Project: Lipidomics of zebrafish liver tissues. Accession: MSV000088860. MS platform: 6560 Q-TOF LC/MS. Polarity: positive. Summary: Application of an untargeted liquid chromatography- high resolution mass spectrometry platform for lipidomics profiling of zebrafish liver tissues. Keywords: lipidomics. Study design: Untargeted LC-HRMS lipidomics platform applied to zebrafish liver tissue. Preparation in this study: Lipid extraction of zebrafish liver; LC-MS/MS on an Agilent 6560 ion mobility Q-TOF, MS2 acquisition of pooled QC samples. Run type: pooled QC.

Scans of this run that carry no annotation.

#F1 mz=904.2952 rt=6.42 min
86.0954 = 44; 133.0124 = 6; 184.0747 = 21; 207.0332 = 9; 208.0335 = 14; 277.1117 = 100; 281.0534 = 15; 341.0139 = 10; 355.0721 = 41; 371.1000 = 12; 415.0656 = 10; 431.0870 = 3; 445.1135 = 12; 489.0547 = 13; 616.7443 = 16; 695.1316 = 8; 743.1951 = 46; 785.1284 = 20; 785.9658 = 4; 822.5022 = 19; 869.2546 = 73; 876.8955 = 10; 904.2993 = 48

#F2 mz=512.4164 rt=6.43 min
89.0606 = 100; 133.0843 = 60; 238.9306 = 94; 285.1461 = 67; 459.4231 = 19

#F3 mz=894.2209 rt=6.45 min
184.0744 = 18; 221.0856 = 16; 223.0601 = 29; 281.0504 = 60; 283.0486 = 29; 299.0745 = 16; 342.0172 = 35; 355.0685 = 100; 356.0723 = 19; 357.0654 = 63; 371.1007 = 48; 372.0935 = 18; 400.9879 = 19; 415.0331 = 46; 429.0886 = 40; 431.0833 = 20; 445.1201 = 17; 475.0087 = 23; 489.0542 = 15; 504.1028 = 42; 563.0733 = 15; 578.1216 = 16; 623.0392 = 25; 712.1049 = 19; 713.0801 = 18; 809.5817 = 15; 812.5076 = 18; 835.6051 = 35

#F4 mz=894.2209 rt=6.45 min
295.1233 = 44; 341.0143 = 28; 355.0679 = 83; 356.0750 = 34; 357.0668 = 60; 371.0983 = 65; 372.1012 = 34; 373.0964 = 33; 400.9826 = 23; 429.0863 = 100; 430.0861 = 21; 445.1182 = 51; 447.1182 = 24; 503.1080 = 41; 505.0934 = 45; 550.0151 = 20; 563.0711 = 24; 564.0674 = 20; 577.1227 = 19; 579.0998 = 30; 655.0910 = 20; 697.0610 = 22; 811.5048 = 19; 812.5112 = 27; 817.2085 = 43; 835.6080 = 36; 836.6163 = 26; 894.2119 = 70

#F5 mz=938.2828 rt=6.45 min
73.0636 = 5; 222.0747 = 6; 223.0619 = 4; 237.0777 = 6; 266.9993 = 8; 281.0490 = 14; 295.1014 = 4; 341.0202 = 16; 355.0712 = 33; 357.0667 = 4; 371.1013 = 25; 400.9853 = 8; 429.0880 = 43; 430.0891 = 7; 431.0967 = 7; 445.1219 = 9; 489.0508 = 6; 503.1037 = 7; 553.0128 = 8; 610.9813 = 7; 673.5123 = 12; 718.2845 = 5; 790.0739 = 5; 797.5047 = 15; 830.5767 = 5; 855.5688 = 8; 856.5837 = 100; 857.5797 = 4

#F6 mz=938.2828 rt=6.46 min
207.0682 = 9; 221.0826 = 11; 337.3065 = 13; 355.0701 = 96; 371.1020 = 90; 371.7847 = 14; 372.1006 = 17; 429.0870 = 71; 431.0450 = 26; 445.1239 = 10; 483.1871 = 11; 503.1052 = 10; 549.0146 = 10; 563.0659 = 11; 625.4500 = 12; 669.0859 = 10; 715.0731 = 13; 729.1446 = 12; 797.4622 = 9; 797.5078 = 9; 801.1592 = 14; 855.5639 = 21; 856.5829 = 100; 856.6237 = 38; 861.1158 = 10; 889.2238 = 20; 890.2219 = 10; 938.2897 = 39

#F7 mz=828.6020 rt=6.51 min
69.0707 = 15; 69.0885 = 2; 184.0728 = 100; 221.0834 = 7; 299.2237 = 5; 476.9946 = 3; 769.4672 = 19; 769.5300 = 16; 770.5148 = 8; 782.5676 = 9

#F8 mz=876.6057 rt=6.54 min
86.0973 = 3; 161.1150 = 10; 221.0872 = 18; 281.0484 = 6; 282.0493 = 19; 342.0223 = 15; 343.0161 = 12; 355.0722 = 11; 357.0685 = 21; 371.0930 = 19; 402.9599 = 7; 413.1425 = 17; 415.0358 = 14; 417.0249 = 20; 429.0518 = 13; 471.1420 = 3; 534.9641 = 10; 551.0048 = 13; 579.1879 = 14; 608.9907 = 5; 653.1132 = 8; 693.5439 = 25; 694.5363 = 30; 782.6523 = 7; 795.5518 = 6; 817.5394 = 20; 818.5347 = 19; 876.6129 = 100

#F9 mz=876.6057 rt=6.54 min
215.1300 = 13; 281.0508 = 31; 321.0836 = 14; 415.0315 = 20; 429.0832 = 11; 489.0587 = 5; 503.1009 = 34; 579.1005 = 20; 609.5234 = 12; 693.5456 = 14; 698.0667 = 31; 710.1800 = 12; 771.0742 = 12; 817.5366 = 16; 836.5475 = 8; 872.5512 = 17; 876.6104 = 100

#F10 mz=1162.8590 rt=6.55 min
69.0695 = 5; 83.0850 = 3; 146.9842 = 5; 478.3281 = 5; 549.0143 = 3; 565.0533 = 4; 599.8821 = 3; 723.4959 = 7; 724.4857 = 3; 774.6208 = 6; 782.4484 = 4; 782.5675 = 100; 783.5685 = 59; 784.5692 = 5; 808.5909 = 3; 837.0081 = 2; 856.5728 = 11

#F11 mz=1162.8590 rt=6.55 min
756.5311 = 11; 782.5677 = 100; 783.5687 = 51; 783.6342 = 4; 783.9293 = 5; 784.5735 = 17; 808.5865 = 4; 829.5856 = 5; 837.5083 = 5; 1162.8602 = 33

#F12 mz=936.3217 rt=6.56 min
147.0650 = 28; 207.0336 = 55; 221.0796 = 15; 281.0576 = 18; 295.1051 = 26; 297.1016 = 31; 323.1341 = 20; 355.0712 = 100; 369.1150 = 13; 371.1039 = 29; 400.9841 = 18; 415.0359 = 23; 429.0866 = 35; 458.0809 = 34; 467.0960 = 25; 477.9757 = 16; 489.0549 = 27; 491.0570 = 23; 503.1109 = 15; 563.0731 = 36; 577.5210 = 17; 579.1114 = 15; 625.0356 = 24; 637.1604 = 15; 697.0709 = 16; 727.1461 = 34; 806.1454 = 16; 811.5964 = 19

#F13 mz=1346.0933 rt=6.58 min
104.1039 = 8; 552.1017 = 2; 664.4525 = 15; 665.4531 = 31; 782.5697 = 100; 783.5624 = 22

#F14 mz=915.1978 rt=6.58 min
75.0428 = 2; 271.9912 = 4; 283.0491 = 2; 284.0508 = 4; 286.0450 = 5; 341.0142 = 2; 344.0135 = 4; 357.0695 = 9; 358.0607 = 5; 359.0702 = 12; 359.7363 = 2; 371.0985 = 4; 373.2258 = 2; 374.0934 = 8; 432.0786 = 5; 433.0815 = 4; 448.1201 = 14; 450.1124 = 6; 451.1043 = 8; 723.4794 = 5; 782.5729 = 3; 783.5618 = 5; 794.5511 = 2; 809.5808 = 5; 833.5747 = 2; 856.5729 = 3; 857.5756 = 10; 915.1927 = 100

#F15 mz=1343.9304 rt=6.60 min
183.1046 = 3; 495.2674 = 6; 551.3303 = 7; 607.3958 = 6; 607.9960 = 5; 608.3867 = 12; 663.4522 = 63; 663.9428 = 2; 664.4567 = 100; 665.0565 = 2; 665.8784 = 4; 666.3106 = 2; 682.3398 = 4

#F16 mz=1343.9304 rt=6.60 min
663.4556 = 64; 663.5580 = 2; 664.4547 = 100; 665.4568 = 3; 680.4729 = 30; 681.4848 = 5

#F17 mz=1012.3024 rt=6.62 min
73.0451 = 16; 133.1013 = 4; 147.0624 = 9; 221.0868 = 9; 224.0638 = 3; 237.0791 = 37; 281.0487 = 27; 341.0127 = 6; 342.0519 = 8; 355.0683 = 100; 356.0685 = 22; 357.0631 = 10; 369.1151 = 5; 371.0972 = 58; 397.1130 = 4; 400.9850 = 17; 415.0457 = 7; 429.0892 = 30; 430.0849 = 8; 445.1205 = 28; 479.0497 = 7; 489.0545 = 10; 489.0827 = 7; 490.0569 = 6; 503.1045 = 36; 637.0958 = 8; 651.1172 = 5; 774.0704 = 10

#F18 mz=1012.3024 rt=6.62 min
86.0937 = 36; 237.0749 = 6; 265.0235 = 18; 281.0485 = 21; 296.1039 = 7; 341.0132 = 19; 343.0207 = 6; 355.0681 = 100; 371.0998 = 44; 374.0985 = 6; 415.0375 = 14; 416.0310 = 8; 417.0320 = 6; 429.0864 = 71; 445.1191 = 33; 503.1051 = 27; 503.1869 = 7; 504.0995 = 10; 562.7894 = 7; 563.0690 = 5; 608.9899 = 15; 790.0993 = 5; 846.1262 = 7; 891.1692 = 6; 920.1143 = 9; 921.0992 = 8; 947.2089 = 15; 1012.2988 = 48

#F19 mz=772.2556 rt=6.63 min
221.0790 = 7; 281.0486 = 25; 284.0872 = 25; 341.0098 = 34; 371.1002 = 19; 400.9941 = 6; 415.0365 = 7; 415.0752 = 6; 427.3135 = 13; 460.9474 = 21; 489.0527 = 52; 491.0302 = 21; 533.0842 = 15; 549.0198 = 17; 563.0750 = 100; 564.0756 = 6; 587.4956 = 6; 623.1309 = 8; 629.5397 = 10; 630.5544 = 11; 637.0817 = 12; 653.1230 = 46; 654.1180 = 20; 663.4568 = 5; 690.1609 = 9; 691.1664 = 15; 695.1620 = 6; 772.2569 = 35

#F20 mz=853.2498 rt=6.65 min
221.0722 = 43; 225.0576 = 15; 283.0424 = 27; 345.0098 = 38; 356.0804 = 100; 357.0650 = 24; 372.1022 = 67; 374.0945 = 33; 375.0989 = 50; 376.0862 = 61; 431.0801 = 30; 521.1261 = 19; 614.5279 = 20; 686.0762 = 13; 771.5711 = 28; 789.5220 = 31; 794.5693 = 27; 813.5056 = 19; 819.5931 = 19; 825.5286 = 35

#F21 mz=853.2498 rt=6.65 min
281.0483 = 92; 282.0455 = 46; 316.3516 = 41; 357.0693 = 48; 372.1040 = 28; 373.1008 = 100; 419.0232 = 13; 420.3865 = 73; 449.1191 = 20; 450.1189 = 26; 596.1519 = 47; 770.5557 = 13; 796.6019 = 41; 839.5148 = 58

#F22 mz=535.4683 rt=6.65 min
89.0564 = 4; 101.0594 = 41; 111.1153 = 17; 117.0162 = 31; 143.0142 = 34; 145.0083 = 36; 149.1310 = 19; 167.0666 = 28; 205.1922 = 11; 331.2099 = 54; 332.2111 = 48; 371.1633 = 61; 453.1630 = 22; 454.1721 = 15; 501.2748 = 18; 508.4072 = 21; 518.4241 = 21; 535.4681 = 100

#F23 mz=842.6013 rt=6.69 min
86.0946 = 38; 120.9658 = 26; 244.0008 = 14; 342.0129 = 74; 535.9766 = 13; 536.3577 = 36; 549.0276 = 4; 577.1230 = 33; 622.9988 = 13; 679.5550 = 11; 680.6330 = 17; 701.5549 = 30; 723.4931 = 9; 782.5724 = 12; 783.5347 = 23; 783.5753 = 11; 784.5887 = 22; 797.3817 = 8; 825.6932 = 32; 842.5920 = 100

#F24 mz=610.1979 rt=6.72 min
73.0432 = 13; 85.0972 = 8; 111.1150 = 5; 203.1832 = 7; 207.0686 = 19; 221.0833 = 33; 222.0858 = 6; 223.0831 = 10; 245.2190 = 5; 271.2358 = 10; 295.1027 = 4; 311.2575 = 64; 313.2747 = 12; 337.2719 = 8; 339.2885 = 100; 341.0132 = 5; 355.0691 = 19; 356.0673 = 22; 415.0454 = 12; 526.1413 = 4; 575.5025 = 74; 576.4980 = 9

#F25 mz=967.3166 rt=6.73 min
208.0301 = 19; 221.0848 = 33; 222.0860 = 25; 265.1103 = 17; 267.0010 = 15; 281.0510 = 51; 282.0515 = 11; 341.0177 = 33; 346.9901 = 22; 355.0696 = 100; 356.0655 = 61; 371.1000 = 37; 372.0995 = 56; 416.0316 = 11; 429.0840 = 69; 430.0854 = 82; 431.0926 = 8; 445.1229 = 11; 446.1147 = 26; 447.1122 = 10; 503.1019 = 19; 504.1105 = 8; 519.1413 = 12; 535.9722 = 9; 563.0798 = 7; 579.0983 = 8; 652.1384 = 9; 835.5381 = 13

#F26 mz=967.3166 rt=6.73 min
73.0455 = 24; 221.0826 = 49; 222.0866 = 19; 235.0983 = 33; 281.0484 = 16; 283.0273 = 38; 326.9622 = 17; 355.0671 = 48; 355.4136 = 25; 356.0724 = 35; 363.3403 = 21; 371.0998 = 100; 427.3510 = 15; 429.0882 = 61; 430.0866 = 41; 431.0928 = 17; 443.0984 = 29; 445.1213 = 18; 446.1155 = 83; 503.1037 = 31; 505.2826 = 34; 507.1026 = 16; 519.1349 = 26; 520.1307 = 15; 563.0731 = 39; 663.5004 = 22; 890.2293 = 51; 967.3216 = 38

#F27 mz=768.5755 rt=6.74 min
100.1124 = 44; 416.0366 = 11; 527.1886 = 26; 544.2022 = 6; 569.4460 = 11; 589.1420 = 8; 627.5307 = 36; 627.9969 = 4; 628.5344 = 6; 653.1113 = 15; 686.4365 = 19; 687.4392 = 2; 709.5190 = 16; 768.5839 = 100

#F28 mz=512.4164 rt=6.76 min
73.0614 = 100; 371.1645 = 24; 426.2763 = 7; 427.1335 = 40; 496.3786 = 44

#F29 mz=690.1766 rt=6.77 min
75.0415 = 100; 153.1222 = 23; 222.0768 = 86; 264.2661 = 19; 287.0346 = 17; 345.0106 = 10; 361.2676 = 10; 403.9782 = 38; 415.0348 = 10; 421.0276 = 27; 431.0859 = 55; 432.0739 = 46; 504.3040 = 16; 630.5355 = 20; 674.5086 = 20

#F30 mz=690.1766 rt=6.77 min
97.0991 = 19; 139.0340 = 15; 295.0960 = 12; 311.2874 = 10; 431.0778 = 10; 432.0904 = 36; 433.0868 = 21; 433.3274 = 8; 434.0712 = 10; 447.1233 = 7; 452.9259 = 11; 690.1666 = 100

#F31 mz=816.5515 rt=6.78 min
86.0925 = 12; 184.0713 = 54; 221.0836 = 30; 268.9955 = 9; 277.1070 = 19; 281.0491 = 15; 295.1009 = 14; 341.0200 = 19; 341.0526 = 11; 356.0723 = 16; 357.0453 = 15; 411.1308 = 14; 476.0327 = 15; 491.0600 = 17; 504.1103 = 21; 533.1166 = 19; 547.3300 = 18; 563.0758 = 32; 635.1696 = 9; 637.1163 = 27; 652.1562 = 21; 653.1273 = 19; 675.5788 = 10; 756.5050 = 10; 758.5547 = 38; 773.5145 = 13; 810.5956 = 12; 816.5475 = 100

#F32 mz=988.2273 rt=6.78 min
147.0662 = 2; 268.9958 = 4; 300.0779 = 3; 301.0726 = 3; 342.0130 = 5; 355.0670 = 10; 356.0640 = 4; 357.0674 = 13; 358.0691 = 7; 360.0613 = 5; 371.1024 = 7; 372.0970 = 6; 373.1003 = 12; 374.0948 = 5; 375.0945 = 4; 393.2920 = 3; 429.0863 = 4; 431.0867 = 5; 431.6705 = 3; 432.0725 = 5; 433.0777 = 5; 434.0806 = 3; 446.1143 = 5; 448.1226 = 3; 507.1031 = 4; 545.1587 = 5; 812.1573 = 2; 988.2145 = 100

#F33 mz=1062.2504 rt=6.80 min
223.0622 = 22; 281.0509 = 16; 282.0522 = 22; 283.0519 = 34; 285.0526 = 28; 298.0839 = 16; 300.0777 = 18; 345.0100 = 19; 355.0689 = 59; 356.0679 = 20; 357.0646 = 30; 358.0664 = 34; 359.0731 = 30; 371.0969 = 26; 372.1020 = 31; 373.0985 = 100; 374.1006 = 53; 430.0926 = 15; 431.0866 = 21; 432.0840 = 38; 433.0895 = 21; 445.1181 = 73; 446.1172 = 22; 447.1185 = 41; 449.1133 = 30; 469.2060 = 18; 522.1257 = 16; 812.5966 = 36

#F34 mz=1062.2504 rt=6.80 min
73.0473 = 3; 283.0481 = 4; 285.0387 = 2; 299.0790 = 4; 342.0191 = 2; 345.0134 = 2; 355.0669 = 3; 357.0698 = 6; 358.0661 = 5; 359.0677 = 4; 360.0621 = 3; 371.1024 = 4; 372.1058 = 7; 373.1049 = 6; 374.1022 = 7; 375.0961 = 6; 376.1114 = 4; 429.0841 = 3; 431.0877 = 4; 433.0891 = 4; 434.0787 = 2; 446.1213 = 6; 447.1183 = 11; 448.1224 = 5; 449.1148 = 5; 810.5936 = 2; 811.5969 = 4; 1062.2428 = 100

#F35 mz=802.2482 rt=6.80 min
60.0555 = 13; 60.0814 = 9; 147.0674 = 20; 184.0760 = 12; 221.0845 = 16; 223.0655 = 16; 224.0646 = 7; 267.9968 = 14; 281.0517 = 30; 297.0836 = 12; 341.0193 = 9; 355.0692 = 100; 356.0716 = 12; 371.1019 = 48; 372.1046 = 8; 400.9830 = 8; 415.0344 = 32; 416.0507 = 6; 429.0890 = 36; 430.0902 = 9; 444.0333 = 10; 455.3632 = 7; 489.0546 = 31; 503.1138 = 7; 504.1085 = 11; 505.0849 = 6; 563.0743 = 15; 597.4155 = 11

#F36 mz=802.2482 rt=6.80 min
132.9898 = 8; 203.1271 = 9; 221.0842 = 15; 281.0538 = 19; 355.0705 = 47; 356.0704 = 10; 357.0539 = 8; 369.1201 = 10; 371.0993 = 97; 372.0992 = 27; 415.0349 = 30; 429.0842 = 11; 429.3791 = 6; 431.4532 = 7; 489.0589 = 33; 490.0597 = 8; 503.1082 = 7; 505.0837 = 48; 547.1752 = 9; 549.0616 = 6; 563.0766 = 13; 579.1019 = 6; 608.9899 = 7; 653.1232 = 14; 725.1707 = 6; 726.1580 = 20; 797.3220 = 7; 802.2534 = 100

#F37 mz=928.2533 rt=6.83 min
149.0593 = 100; 225.0547 = 69; 356.0725 = 65; 493.2555 = 44; 615.4817 = 43; 777.3989 = 32; 810.5930 = 51; 812.5938 = 15; 869.1314 = 77; 869.5444 = 70

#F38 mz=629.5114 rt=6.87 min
133.0863 = 11; 417.2635 = 19; 453.3596 = 6; 467.1428 = 11; 543.4675 = 3; 629.5135 = 100

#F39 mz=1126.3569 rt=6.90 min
73.0382 = 10; 109.0926 = 5; 113.0508 = 7; 207.0210 = 17; 277.1015 = 100; 281.0401 = 13; 281.1680 = 5; 297.0926 = 6; 300.1415 = 8; 341.0103 = 12; 355.0568 = 8; 356.0549 = 10; 415.0255 = 20; 416.0276 = 3; 429.0817 = 37; 436.8207 = 12; 445.1112 = 20; 503.0919 = 3; 551.0120 = 17; 579.1243 = 13; 623.0368 = 19; 637.0782 = 11; 754.0909 = 11; 775.9346 = 11; 787.1014 = 7; 906.1751 = 11; 922.0966 = 8

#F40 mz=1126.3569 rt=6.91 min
100.1068 = 69; 207.0240 = 17; 277.1021 = 96; 355.0567 = 43; 371.0853 = 22; 429.0811 = 57; 430.0883 = 5; 445.1115 = 27; 489.0486 = 9; 503.0993 = 40; 578.1262 = 21; 580.8198 = 27; 596.9222 = 14; 610.9681 = 17; 864.0563 = 49; 1021.2385 = 19; 1126.3530 = 100

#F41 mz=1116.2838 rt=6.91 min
73.0386 = 28; 75.0481 = 26; 221.0773 = 60; 223.0693 = 15; 281.0379 = 93; 282.0428 = 11; 341.0120 = 14; 342.0127 = 11; 355.0591 = 81; 356.0627 = 58; 357.0601 = 55; 371.0923 = 100; 372.0932 = 52; 400.9796 = 13; 401.9710 = 9; 416.0238 = 9; 429.0807 = 98; 430.0886 = 16; 445.1142 = 55; 446.1126 = 10; 448.1052 = 10; 489.0475 = 40; 504.0981 = 33; 505.0836 = 20; 549.0072 = 17; 564.0658 = 12; 653.1147 = 10; 697.0518 = 22

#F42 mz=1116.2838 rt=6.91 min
207.0239 = 19; 221.0741 = 16; 223.0579 = 13; 281.0432 = 16; 338.1013 = 13; 342.0072 = 10; 355.0617 = 65; 356.0641 = 16; 357.0582 = 10; 371.0913 = 100; 415.0239 = 21; 429.0803 = 81; 431.0808 = 12; 432.0717 = 15; 445.1110 = 91; 503.0970 = 23; 507.0723 = 12; 520.1238 = 17; 564.0693 = 9; 579.1168 = 15; 637.0948 = 10; 638.0845 = 15; 727.1609 = 10; 847.6555 = 13; 934.1689 = 14; 1039.2754 = 12; 1081.2831 = 22; 1082.3184 = 16

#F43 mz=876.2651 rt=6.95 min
60.0579 = 6; 147.0614 = 5; 237.0716 = 9; 266.9939 = 18; 281.0501 = 13; 281.8347 = 18; 313.8849 = 9; 326.9666 = 6; 341.0082 = 6; 343.9756 = 6; 355.0638 = 100; 356.0656 = 7; 369.1133 = 7; 371.0967 = 34; 375.0403 = 22; 415.0327 = 11; 429.0829 = 21; 443.0300 = 11; 445.1138 = 56; 474.9962 = 7; 489.0523 = 5; 490.0478 = 11; 492.2966 = 14; 565.0641 = 4; 615.4879 = 5; 623.0337 = 9; 638.0795 = 5; 713.4920 = 5

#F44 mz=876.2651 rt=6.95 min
221.0773 = 9; 281.0453 = 14; 297.0816 = 13; 355.0655 = 36; 371.0983 = 75; 400.9840 = 7; 415.0327 = 11; 429.0883 = 39; 445.1123 = 47; 459.0790 = 8; 475.0384 = 6; 489.0609 = 23; 503.1140 = 4; 505.0897 = 9; 519.1287 = 6; 564.0603 = 12; 594.0976 = 7; 653.1173 = 12; 698.0538 = 10; 713.0672 = 12; 727.1031 = 19; 757.1940 = 13; 799.1721 = 5; 876.2671 = 100

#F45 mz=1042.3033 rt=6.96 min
109.0622 = 13; 221.0797 = 15; 222.0798 = 18; 225.0382 = 15; 237.0715 = 10; 281.0435 = 14; 297.0798 = 20; 355.0646 = 28; 359.0559 = 11; 371.1007 = 100; 372.1009 = 15; 415.0239 = 25; 429.0860 = 12; 430.0883 = 10; 434.0772 = 15; 445.1166 = 56; 473.1079 = 5; 489.0921 = 11; 490.0880 = 10; 503.1043 = 71; 965.2504 = 6; 1042.3151 = 34

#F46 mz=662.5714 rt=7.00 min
81.0696 = 6; 105.0688 = 8; 203.1397 = 15; 203.1750 = 17; 213.1667 = 7; 269.2241 = 16; 287.2313 = 6; 337.2732 = 16; 341.3041 = 62; 355.0632 = 11; 406.9330 = 4; 407.3114 = 4; 439.2010 = 4; 495.2655 = 10; 551.3251 = 21; 607.3895 = 100; 608.8100 = 5; 627.5287 = 8; 645.5478 = 19; 662.5742 = 5

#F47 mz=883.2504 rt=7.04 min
64.9755 = 7; 69.0447 = 100; 127.0751 = 14; 223.0780 = 14; 358.0590 = 4

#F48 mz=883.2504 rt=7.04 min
69.0455 = 100; 287.9561 = 6; 438.0839 = 2; 587.4210 = 13; 838.7124 = 12

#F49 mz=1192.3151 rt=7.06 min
221.0821 = 39; 222.0831 = 63; 266.9970 = 38; 281.0534 = 26; 297.0973 = 24; 342.0182 = 29; 349.1864 = 19; 355.0672 = 86; 356.0672 = 39; 357.0663 = 29; 371.0964 = 100; 372.1043 = 76; 373.0998 = 35; 429.0920 = 82; 429.1274 = 24; 430.0844 = 81; 431.0894 = 25; 431.2385 = 26; 432.0828 = 24; 433.0829 = 18; 445.1152 = 42; 446.1198 = 54; 447.1109 = 58; 448.1103 = 28; 490.0590 = 15; 504.1078 = 38; 505.1055 = 50; 1192.3024 = 17

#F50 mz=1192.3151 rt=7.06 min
226.0610 = 46; 282.0516 = 74; 295.0943 = 11; 301.0775 = 10; 341.0129 = 21; 355.0674 = 47; 357.0631 = 100; 358.0670 = 10; 370.1134 = 11; 371.0999 = 34; 372.0909 = 9; 373.1056 = 44; 374.0925 = 10; 429.0891 = 17; 430.0998 = 29; 431.0900 = 14; 432.0901 = 13; 446.1270 = 11; 447.1100 = 32; 448.1107 = 21; 506.1100 = 31; 549.0240 = 9; 580.0979 = 15; 594.1442 = 9; 1055.2369 = 15; 1098.1740 = 10; 1115.2717 = 40; 1135.2394 = 11

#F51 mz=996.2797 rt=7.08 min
73.0481 = 28; 155.1770 = 11; 163.0602 = 5; 221.0836 = 23; 222.0838 = 15; 227.0800 = 10; 237.0774 = 100; 238.0779 = 20; 283.0515 = 5; 341.0215 = 18; 355.0673 = 33; 417.0300 = 9; 419.0645 = 24; 429.0871 = 30; 430.8993 = 6; 475.0311 = 9; 503.1008 = 29; 533.1497 = 10; 536.4379 = 7; 565.0815 = 6; 609.0040 = 5; 609.9866 = 9; 624.0420 = 7; 771.0756 = 5; 781.2268 = 7; 863.1243 = 13; 948.2167 = 7; 963.2119 = 5
